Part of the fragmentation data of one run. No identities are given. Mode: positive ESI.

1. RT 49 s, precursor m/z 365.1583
89.0576	2
131.9754	1
205.0101	1
218.0578	1
251.0797	1
263.0673	1
276.8335	1
305.1609	4
317.1019	1
321.1165	1
332.1262	1
339.2269	1
362.6956	1
363.1631	50
365.1577	100

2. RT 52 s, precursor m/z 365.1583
81.0686	2
89.0681	1
110.0588	2
111.0764	1
133.0918	2
136.0751	2
155.0682	1
160.9276	2
166.9767	1
179.1322	2
189.0849	2
192.0092	1
226.1059	1
232.0795	2
244.9479	2
305.1514	2
306.1648	2
321.1314	2
361.8718	1
363.1634	67
363.2263	1
365.1584	100

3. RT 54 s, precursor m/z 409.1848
89.0617	2
97.0658	1
103.0367	1
124.0801	1
144.0813	1
158.1164	1
168.0121	1
189.1256	1
217.1048	1
241.0529	2
251.0410	1
308.0866	1
329.8291	1
339.2151	2
342.1079	1
357.2291	2
359.2480	2
369.1606	1
382.3723	1
406.7184	2
407.1898	29
409.1831	100

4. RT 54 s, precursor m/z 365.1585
122.0889	2
127.0442	2
133.0852	2
162.0701	2
174.0867	2
192.0125	2
247.1342	2
252.0918	2
301.9818	2
306.1679	3
321.1130	2
337.2097	3
339.2227	3
359.2531	2
363.1634	85
365.1574	100

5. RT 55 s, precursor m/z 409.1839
100.0769	2
124.9923	2
176.9093	2
176.9364	2
223.0875	2
235.0640	2
261.1326	2
319.9313	2
339.2170	2
349.1827	6
350.2006	5
355.2282	2
360.2558	3
363.1275	3
365.1430	2
406.3947	3
406.6985	2
406.9327	2
407.1054	2
407.1501	8
407.1900	28
409.1824	100

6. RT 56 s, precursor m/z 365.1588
105.0689	4
133.9651	3
140.0693	3
182.9639	3
185.9086	2
193.0842	3
225.0971	4
233.0724	3
257.1031	4
267.8899	3
273.1471	3
277.0995	3
279.0836	3
305.1628	9
319.0030	3
323.8627	3
335.0413	3
345.8315	4
348.8891	3
363.1024	6
363.1628	100
365.1562	77

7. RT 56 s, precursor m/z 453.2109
87.0435	2
128.0702	2
137.0860	2
177.0432	2
199.1161	2
210.0667	3
228.0450	2
229.0975	2
242.1162	2
271.0338	2
275.9954	3
276.9156	3
292.1275	2
294.9747	3
325.9532	2
339.2263	2
393.2109	4
427.9466	2
450.2497	3
451.1488	2
451.2152	30
453.2126	100

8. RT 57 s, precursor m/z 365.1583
101.0059	3
109.0671	4
118.0848	8
137.0155	3
158.1196	8
171.1292	2
173.0500	4
223.0950	3
233.0634	2
251.0909	3
270.8822	3
275.1101	4
290.9587	3
305.1599	9
305.8602	3
337.2047	5
344.0549	4
347.0328	3
357.2350	4
363.1176	6
363.1637	100
365.1632	71

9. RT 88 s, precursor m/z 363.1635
85.0611	3
97.0993	3
101.0103	3
174.9848	2
181.1019	3
202.0902	3
204.1451	2
210.9009	2
229.2323	2
248.0992	2
294.8803	3
305.1574	11
308.3044	2
309.1239	2
312.8993	2
316.8891	2
338.2085	2
339.2230	3
339.9875	2
343.1283	2
361.1014	3
363.1641	100

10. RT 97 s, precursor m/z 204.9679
83.9772	58
85.0784	47
102.9698	36
111.1121	36
142.9522	37
144.9252	69
146.0574	53
148.0635	64
153.9580	61
159.0657	75
160.9742	52
161.0680	58
163.0010	100
163.9420	58
176.9770	50
181.0354	52
181.9546	30
182.0620	56
188.0705	53
195.0329	62

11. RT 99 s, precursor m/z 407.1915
111.0440	3
119.0918	5
144.0649	4
181.9930	8
184.0226	4
208.0723	5
240.9862	3
257.0771	3
268.9487	7
301.8277	4
305.0782	3
316.9674	5
321.8101	5
336.9267	5
337.2142	5
337.9789	4
339.2184	5
342.2286	4
349.1842	14
353.9393	3
391.1947	6
407.1916	100

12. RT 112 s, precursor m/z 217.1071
84.9614	7
89.0595	7
97.0289	8
139.0766	6
151.9392	6
152.1442	6
155.0701	11
173.0793	3
174.9549	4
180.1425	6
184.0493	7
189.8698	3
190.0913	4
190.1653	4
192.1508	4
202.2445	7
217.1050	100

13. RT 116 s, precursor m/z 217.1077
82.0655	8
84.9593	8
87.0443	13
89.0231	11
95.0871	11
98.0583	11
108.0820	8
111.0433	17
126.0910	9
131.9431	10
138.9905	6
140.1185	16
145.9708	15
149.9919	15
155.0695	10
163.0271	10
173.0796	15
175.9690	9
194.9408	15
199.0925	10
205.7822	9
217.1049	100

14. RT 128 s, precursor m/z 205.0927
100.9915	7
145.0099	6
161.0667	41
162.0148	6
163.0267	7
176.9790	8
177.0440	7
181.0129	5
181.0395	11
183.0793	32
200.1536	8
205.0923	100

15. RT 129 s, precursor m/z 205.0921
100.9907	8
114.9711	3
118.0148	6
119.0027	4
122.1068	6
128.9736	6
135.0564	7
136.0608	4
137.0119	3
145.9338	4
150.9407	5
153.9536	5
161.0625	5
163.0333	6
183.0783	18
186.9661	6
200.0480	4
205.0920	100

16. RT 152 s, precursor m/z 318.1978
80.0553	18
87.0448	2
89.0609	100
90.0647	7
102.0687	14
107.0706	5
111.0729	6
124.0815	19
133.0869	65
134.0896	6
142.0928	3
146.0954	6
155.1007	9
164.1029	3
168.1099	4
177.1137	17
178.1141	2
221.1407	6
239.1459	2

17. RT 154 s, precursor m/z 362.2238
80.0559	21
87.0439	5
89.0605	100
90.0641	5
102.0684	19
107.0717	4
111.0725	7
124.0814	17
133.0867	70
134.0902	3
146.0961	3
155.0993	5
177.1132	20
178.1127	3
221.1381	3

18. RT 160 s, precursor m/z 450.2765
80.0549	16
87.0459	10
89.0605	100
90.0638	6
91.0761	3
102.0686	21
109.0582	4
124.0817	18
131.0704	6
133.0861	64
134.0902	5
146.0954	6
147.0672	4
151.0949	3
155.1006	14
166.0844	3
177.1126	19
178.1133	4
217.1153	3
221.1421	4
447.2304	4
448.2646	7

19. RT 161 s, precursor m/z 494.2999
80.0566	6
87.0467	15
89.0605	100
90.0637	7
102.0687	7
111.0757	8
124.0817	15
133.0870	83
134.0883	16
144.0764	4
146.0952	11
155.1009	12
165.0861	4
166.0911	11
175.0949	5
177.1130	40
219.1208	4
221.1356	7
239.1565	5
261.1227	6
283.1738	4
491.2674	7

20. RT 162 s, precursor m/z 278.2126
120.0858	3
121.0655	42
122.0659	6
133.1075	3
135.0846	3
143.0892	3
145.0530	3
147.0819	15
150.0922	4
158.0721	7
159.1033	2
162.0923	5
164.1095	3
178.1590	6
208.0955	3
215.1422	46
216.1379	4
259.1548	18
259.2110	4
260.2028	100
261.2031	18
278.2125	99

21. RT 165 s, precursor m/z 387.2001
89.0596	1
95.0853	1
105.0726	1
120.0799	1
139.0417	1
144.0911	1
145.1016	1
153.1310	1
167.0696	1
177.1135	2
207.2164	1
221.0766	1
221.1297	1
227.1790	1
313.1323	1
315.1249	1
338.0642	1
369.1909	1
370.3032	1
380.2418	1
385.1878	2
387.2001	100

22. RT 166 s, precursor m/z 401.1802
89.0587	7
93.0733	4
133.0644	3
139.0806	5
148.0671	4
165.0717	4
181.1317	3
193.1003	3
205.1271	3
207.0712	3
226.0397	4
235.1761	5
250.1241	3
281.0454	3
309.2216	3
331.2143	11
376.7039	3
383.2668	4
399.1618	8
399.2041	12
399.2675	5
401.1776	100

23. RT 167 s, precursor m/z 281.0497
98.0610	19
98.9852	14
109.0994	27
129.0717	21
144.0844	11
146.0507	20
149.0464	13
158.1057	14
165.0565	12
178.1242	18
188.0465	12
216.1431	14
217.0817	19
221.1140	12
222.1265	14
225.0588	12
245.0734	20
245.1648	17
261.0378	12
265.1085	15
279.1620	18
281.0488	100

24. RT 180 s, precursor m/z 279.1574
83.0852	11
91.0559	6
121.0639	11
132.0434	12
133.0916	13
147.1249	11
149.0979	9
157.0565	13
170.0009	9
171.1289	13
183.1749	7
200.1394	11
205.1640	11
213.9148	8
218.0718	12
219.9318	14
221.1130	14
243.2086	7
245.2217	8
260.1986	17
277.1946	11
279.1582	100

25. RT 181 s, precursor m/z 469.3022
89.0597	16
91.0533	3
99.0815	3
121.1061	2
133.0918	4
135.1153	2
143.1074	100
144.1121	10
169.1351	2
174.0918	2
182.1097	2
213.1486	3
221.1204	3
227.1517	2
397.2777	3
466.2671	3
467.2308	4
467.2913	3

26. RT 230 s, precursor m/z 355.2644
81.0701	18
93.0705	8
95.0500	8
107.0506	10
119.0870	11
137.0991	9
145.1022	19
157.1069	10
159.1207	15
173.1350	17
181.1000	8
183.1205	8
193.1243	8
200.0911	9
227.1835	9
293.1775	8
294.2401	13
319.2396	12
337.2551	21
353.1989	21
353.2343	18
355.2617	100

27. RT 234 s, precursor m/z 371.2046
119.0875	15
121.1019	4
129.0533	4
133.0997	10
137.0955	4
143.0852	6
159.1207	8
173.1369	5
195.1133	5
207.1367	4
225.1669	5
251.2042	5
283.2038	4
335.2371	11
336.2295	4
337.2553	12
346.2070	6
353.2507	25
354.2469	6
355.2715	8
369.2329	5
371.2047	100

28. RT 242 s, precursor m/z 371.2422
117.0340	3
134.0376	1
145.0287	8
146.0356	1
149.0621	2
151.0400	1
151.0784	1
161.0606	3
162.0639	1
165.0743	1
177.0565	13
178.0619	2
213.0606	1
219.0649	2
225.0953	1
245.0837	1
253.0882	2
285.1143	9
286.1178	2
355.2669	1
369.1348	5
371.2424	100

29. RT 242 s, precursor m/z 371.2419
117.0338	4
134.0387	1
136.0516	1
137.0582	1
145.0295	8
146.0333	1
149.0595	2
151.0395	1
151.0739	2
161.0601	2
175.0777	1
177.0563	20
178.0598	1
219.0669	1
225.0954	1
245.0845	2
253.0871	2
285.1128	10
286.1137	2
299.1263	1
369.1336	4
371.2415	100

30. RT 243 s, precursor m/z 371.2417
117.0344	2
129.0543	1
134.0378	1
137.0612	2
145.0288	8
146.0332	1
149.0587	1
151.0384	1
151.0779	3
161.0590	2
175.0769	2
177.0556	18
178.0593	2
219.0670	2
227.0708	1
245.0833	3
253.0888	2
285.1136	13
286.1157	3
299.1336	1
369.1350	7
371.2409	100

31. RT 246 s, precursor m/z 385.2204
82.0780	3
91.0556	2
95.0867	3
109.1013	3
113.0961	3
135.0009	2
151.1510	3
159.0504	2
163.1154	3
177.1161	2
187.0621	2
187.1110	2
189.0524	3
216.0141	2
219.0690	3
224.2452	3
265.1399	2
265.1583	3
323.1505	2
323.2632	2
383.2839	2
385.2211	100

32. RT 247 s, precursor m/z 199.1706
89.0595	7
111.0795	8
115.1175	6
137.1327	6
142.1023	10
199.1678	100

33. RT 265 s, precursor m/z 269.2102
79.0549	11
95.0863	9
98.9858	7
107.0863	6
118.9201	12
123.1185	10
163.1449	10
173.9234	13
190.9620	7
208.9693	8
233.1886	9
269.2096	100

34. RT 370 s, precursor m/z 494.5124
133.1178	3
255.2869	2
283.3246	100
284.3289	16

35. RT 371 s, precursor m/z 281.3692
81.1048	100
93.1104	35
95.1261	36
97.1069	43
105.1163	43
108.1394	24
109.1488	46
110.1516	21
113.1476	22
119.1360	50
121.1544	40
123.1354	18
133.1590	38
135.1757	54
147.1804	46
149.1925	22
151.1815	19
153.1974	19
161.2014	22
171.2132	20
197.2390	32
207.2619	23

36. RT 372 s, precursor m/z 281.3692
79.0867	31
81.1057	100
83.0829	22
93.1128	42
95.1283	59
105.1176	27
107.1326	24
109.1488	45
119.1374	43
121.1537	27
122.1593	18
123.1342	19
133.1584	40
135.1757	26
147.1790	19
149.1974	25
151.1789	31
165.2001	27
175.2225	69
179.2209	47
203.2564	19
207.2654	29

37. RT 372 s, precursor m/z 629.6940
89.0988	1
91.0963	1
133.1425	1
143.1676	1
144.1758	1
171.2152	1
348.4046	1
363.3112	1
513.5632	2
609.7244	1
614.7471	1
626.7472	1
627.6816	4
629.6947	100

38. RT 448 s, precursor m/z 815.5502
123.1167	1
199.1662	1
217.1253	1
227.2005	11
228.2053	4
255.2337	1
311.2952	17
312.2960	3
457.2819	1
501.3075	1
531.3507	2
561.3269	1
573.4970	1
589.3577	11
590.3596	3
615.3723	1
617.3891	1
811.5939	3
812.5932	1
813.5776	1
813.6363	1
815.5488	100

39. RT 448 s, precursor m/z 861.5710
109.1041	2
116.0714	2
117.0930	3
143.0836	1
156.1061	2
166.1167	2
171.1386	9
199.1744	2
227.2022	20
255.2339	2
283.2636	14
311.2962	4
529.3323	1
701.4481	3
702.4409	1
703.4528	1
717.4387	5
718.4255	2
857.6359	2
858.6548	2
859.5725	46
861.5709	100

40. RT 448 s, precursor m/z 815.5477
149.1304	1
199.1726	1
227.2032	8
228.2039	3
255.2327	1
275.1096	1
311.2958	17
312.2980	3
319.1385	1
413.2533	1
453.4482	1
457.2776	1
501.3082	2
531.3488	1
561.3154	1
589.3582	9
590.3651	2
615.3687	1
811.5937	3
812.6000	2
813.5941	2
815.5504	100

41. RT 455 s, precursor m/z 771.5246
133.0830	1
171.1414	1
199.1719	2
227.2000	8
228.2052	1
269.2491	1
283.2617	1
311.2921	3
319.1389	1
413.2553	1
457.2798	1
487.3323	1
545.3322	10
546.3309	2
547.3423	1
573.3607	2
601.3885	1
683.4623	1
767.5596	2
768.5696	2
769.5844	1
771.5234	100

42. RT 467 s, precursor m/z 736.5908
143.1116	3
171.1379	19
199.1711	8
227.2016	100
228.2039	16
255.2324	6
283.2645	16
284.2681	3
311.2974	4
357.2812	5
367.3537	4
736.5924	76

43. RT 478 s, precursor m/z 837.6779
117.0917	1
169.1240	1
199.1343	1
227.2010	16
228.2041	3
255.2325	8
256.2365	2
283.2651	3
284.2680	1
309.2789	2
311.2950	8
312.3019	5
337.2371	1
481.4700	1
553.4084	1
685.4406	1
701.4482	1
833.5994	1
833.7240	2
834.5710	1
835.5869	2
837.6793	100

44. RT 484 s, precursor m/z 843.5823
197.0800	8
227.2003	24
228.2089	7
241.1078	6
329.1546	9
373.1855	10
381.2626	5
425.2886	9
513.3344	7
585.3604	17
599.3818	8
627.4111	6
685.4503	72
686.4498	33
687.4599	6
701.4455	100
702.4487	33
703.4516	8
839.6873	67
840.6920	22
841.6485	7
843.5812	47

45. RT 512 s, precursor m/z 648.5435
197.1185	2
199.1697	8
227.2016	100
228.2066	11
255.2328	86
256.2371	13
264.2704	3
283.2654	13
284.2630	3
648.5432	13

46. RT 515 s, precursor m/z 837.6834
109.1024	2
171.1398	3
199.1705	12
227.2022	98
228.2050	14
255.2329	67
256.2339	12
283.2645	100
284.2679	34
285.2704	8
309.2802	3
311.2961	23
312.2978	17
313.3018	7
834.6600	2
837.6841	67

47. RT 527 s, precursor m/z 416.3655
121.0671	2
122.0745	4
123.0811	7
150.0693	15
151.0770	97
152.0809	8
164.0843	4
165.0927	2
177.0923	10
191.1086	12
205.1229	5
416.3659	100

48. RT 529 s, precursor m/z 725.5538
227.2012	1
255.2328	1
256.2370	1
284.2675	1
311.2988	1
469.3198	1
497.3444	1
725.5547	100

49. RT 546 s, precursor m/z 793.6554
173.1285	1
187.1777	1
219.1732	1
227.2000	1
283.2644	2
284.2710	2
285.2717	1
311.1089	1
311.2954	5
312.2980	4
313.3076	1
509.3759	1
510.3826	1
511.3568	1
512.3609	1
569.4396	1
789.5989	1
790.5790	1
790.6261	1
790.7178	2
791.5514	1
793.6544	100

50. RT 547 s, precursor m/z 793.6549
168.0615	1
204.0888	1
227.1993	1
246.1449	1
255.2425	1
264.2238	1
271.1696	1
283.2626	1
284.2696	1
285.2690	1
305.1786	1
311.2951	4
312.3015	3
313.2773	1
509.3479	1
511.3549	1
568.4311	1
789.5741	1
790.6031	2
790.6996	1
791.5604	2
793.6548	100

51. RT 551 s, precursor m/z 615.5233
98.9805	4
99.0470	4
122.0284	5
124.1177	4
199.1713	12
227.2020	94
228.2060	5
255.2347	42
281.3222	5
283.2642	100
284.2689	10
309.2952	4
311.3051	7
333.3224	4
504.5113	5
552.5359	24
554.5456	5
594.5480	11
595.5485	7
612.5518	9
613.3377	7
613.4249	10

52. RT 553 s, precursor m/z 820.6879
81.0717	2
99.8871	2
109.0999	2
133.0894	3
177.1111	2
227.2011	32
228.2043	9
255.2327	52
256.2350	6
283.2650	31
284.2666	6
309.2786	22
310.2817	2
311.2961	42
312.2975	7
541.3763	2
682.4932	2
816.5867	2
816.7393	3
817.7429	3
818.6655	9
820.6881	100

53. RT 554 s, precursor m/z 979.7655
255.2321	10
283.2634	100
284.2678	20
311.2964	8
312.2996	2
415.3432	3

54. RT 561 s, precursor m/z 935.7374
255.2342	11
283.2648	100
284.2700	16
311.2970	11
327.2853	2

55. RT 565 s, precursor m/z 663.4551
189.1743	9
251.0491	18
307.1190	10
327.0788	49
328.0896	6
383.1437	26
383.9025	6
384.1495	8
387.3107	7
439.2000	74
440.2055	33
495.2681	69
496.2631	15
551.3292	14
552.3418	10
553.3684	7
607.3931	100
608.3918	34
609.4144	7
609.6638	7
647.6143	7
663.4501	82

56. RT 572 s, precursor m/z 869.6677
123.1149	1
283.2619	3
284.2703	2
830.5577	1
865.7221	2
866.7279	2
869.6677	100

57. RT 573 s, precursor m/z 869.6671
255.2313	1
283.2204	1
283.2647	3
284.2658	3
312.3080	1
585.3953	1
865.7138	3
866.7009	1
869.6699	100

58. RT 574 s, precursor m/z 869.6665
283.2616	7
284.2700	4
285.2755	1
371.3103	1
585.3846	1
613.4226	1
729.8846	1
757.4921	1
865.7178	2
866.7170	1
867.0553	1
869.6686	100

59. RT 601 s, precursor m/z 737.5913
79.0512	1
87.0470	1
98.9813	1
101.0592	1
103.0413	1
175.1407	1
227.2012	1
255.2343	1
256.2320	1
283.2643	4
284.2665	2
309.2860	1
311.2968	1
436.2566	1
481.3573	1
485.3109	1
689.4596	1
734.5136	1
734.6461	1
735.4371	1
735.4803	1
737.5911	100

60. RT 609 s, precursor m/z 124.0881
123.0396	6
123.0903	48
124.0880	100
124.2858	6

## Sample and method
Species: Homo sapiens
Instrument: maXis
Sample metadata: method: RP C18 LC-MS/MS positive, maXis qTOF; extract: 90% ethanol; material: feces (swab extract)
Study: AMG 500 antibiotics 09222016
